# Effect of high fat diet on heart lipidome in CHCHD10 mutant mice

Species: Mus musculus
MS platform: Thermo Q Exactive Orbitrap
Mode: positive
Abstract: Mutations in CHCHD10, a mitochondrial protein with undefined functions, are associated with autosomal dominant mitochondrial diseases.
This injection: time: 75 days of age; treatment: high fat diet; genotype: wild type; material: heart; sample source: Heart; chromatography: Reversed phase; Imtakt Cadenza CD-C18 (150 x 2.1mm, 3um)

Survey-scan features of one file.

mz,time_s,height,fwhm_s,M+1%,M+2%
496.6337,373,4.8e5,7,-,-
581.2928,373,4.6e5,8,-,-
603.2974,374,1.0e6,13,-,-
594.3742,374,1.0e6,10,-,-
1062.6851,375,9.6e5,6,-,-
1030.6821,375,7.6e5,3,-,-
600.4663,375,7.5e5,7,-,-
388.3416,375,6.6e5,150,-,-
554.3904,375,4.9e5,5,-,-
540.3646,375,4.4e5,5,-,-
1023.7243,376,1.6e6,6,-,-
1079.7713,378,4.4e6,6,60,14
511.3873,378,1.3e6,6,-,-
566.3472,378,8.1e5,9,-,-
998.7745,378,7.6e5,6,72,-
1015.7420,378,7.2e5,6,-,-
512.3915,378,7.1e5,6,-,-
619.3668,378,6.8e5,8,-,-
1037.7243,378,5.8e5,5,-,-
391.2840,378,5.3e5,77,-,-
1059.7118,378,4.2e5,3,-,-
1072.7276,379,5.9e6,7,62,22
595.3165,379,1.8e6,10,36,-
1056.7833,379,1.7e6,6,-,-
1049.7372,379,1.5e6,7,-,-
1076.7601,379,1.4e6,5,63,59
527.3855,379,1.3e6,7,-,-
346.3327,379,1.2e6,8,-,-
1069.7180,379,1.1e6,8,69,77
1088.7016,379,1.1e6,5,-,-
1008.6996,379,7.8e5,6,-,-
1098.7434,379,7.6e5,5,-,-
991.7274,379,6.6e5,6,-,-
489.3580,379,6.5e5,5,-,-
530.3469,379,6.3e5,8,-,-
550.3503,379,5.1e5,8,-,-
641.3587,379,4.8e5,9,-,-
1081.6562,379,4.6e5,9,-,-
613.3512,379,4.5e5,7,-,-
510.3370,379,4.4e5,5,-,-
795.5245,379,4.2e5,9,-,-
684.5040,379,4.0e5,8,-,-
606.3062,379,3.7e5,10,-,-
642.3645,379,3.5e5,6,-,-
526.2922,379,3.4e5,9,-,-
1065.6833,380,3.0e6,7,53,-
485.2888,380,1.2e6,8,-,-
612.3233,380,8.1e5,7,-,-
556.4404,380,7.9e5,8,-,-
636.3576,380,6.0e5,9,-,-
486.3453,380,4.8e5,7,-,-
544.8497,380,3.8e5,7,-,-
671.3385,380,3.1e5,7,-,-
504.3423,381,1.5e6,6,35,-
982.6835,381,1.2e6,8,46,-
502.3158,381,6.9e5,6,-,-
629.3146,381,4.4e5,12,-,-
617.2979,381,3.7e5,9,-,-
997.6222,382,1.4e6,7,60,-
1004.6651,382,1.3e6,7,-,-
975.6397,382,1.2e6,7,65,16
485.3042,382,9.3e5,8,29,-
355.2407,382,7.6e5,8,20,-
523.2604,382,6.8e5,6,-,-
598.3855,382,4.8e5,8,32,-
480.1572,382,3.9e5,6,-,-
286.3099,382,3.8e5,10,-,-
677.4609,382,3.6e5,5,-,-
355.0696,382,3.4e5,6,-,-
467.2933,382,3.3e5,7,-,-
482.3234,382,3.3e5,7,-,-
371.1009,382,3.1e5,7,-,-
1026.6471,382,3.1e5,6,-,-
667.3741,383,1.9e6,9,36,-
507.2860,383,1.3e6,7,33,-
907.5769,383,1.2e6,6,39,-
436.2813,383,1.1e6,8,28,-
313.2731,383,9.7e5,8,25,-
492.2482,383,7.6e5,9,-,-
929.5590,383,6.6e5,6,46,-
971.6059,383,5.1e5,7,-,-
463.1305,383,4.3e5,7,-,-
445.1199,383,4.2e5,6,-,-
949.6236,383,4.0e5,7,-,-
1019.6030,383,3.9e5,8,-,-
414.3570,383,3.4e5,7,-,-
951.5407,383,3.2e5,5,-,-
476.2741,385,5.2e6,8,25,4
498.2559,385,1.0e6,7,27,-
512.4153,385,7.1e5,11,28,-
689.3557,385,5.1e5,9,31,-
811.6031,385,3.0e5,4,-,-
496.3983,386,6.2e6,12,33,6
621.3324,386,4.9e6,9,33,6
643.3142,386,1.4e6,11,33,6
686.5036,386,7.0e5,8,38,-
472.4004,386,5.6e5,6,30,-
372.2893,386,3.1e5,6,-,-
415.3885,387,6.2e5,9,36,-
564.3653,387,4.4e5,14,42,-
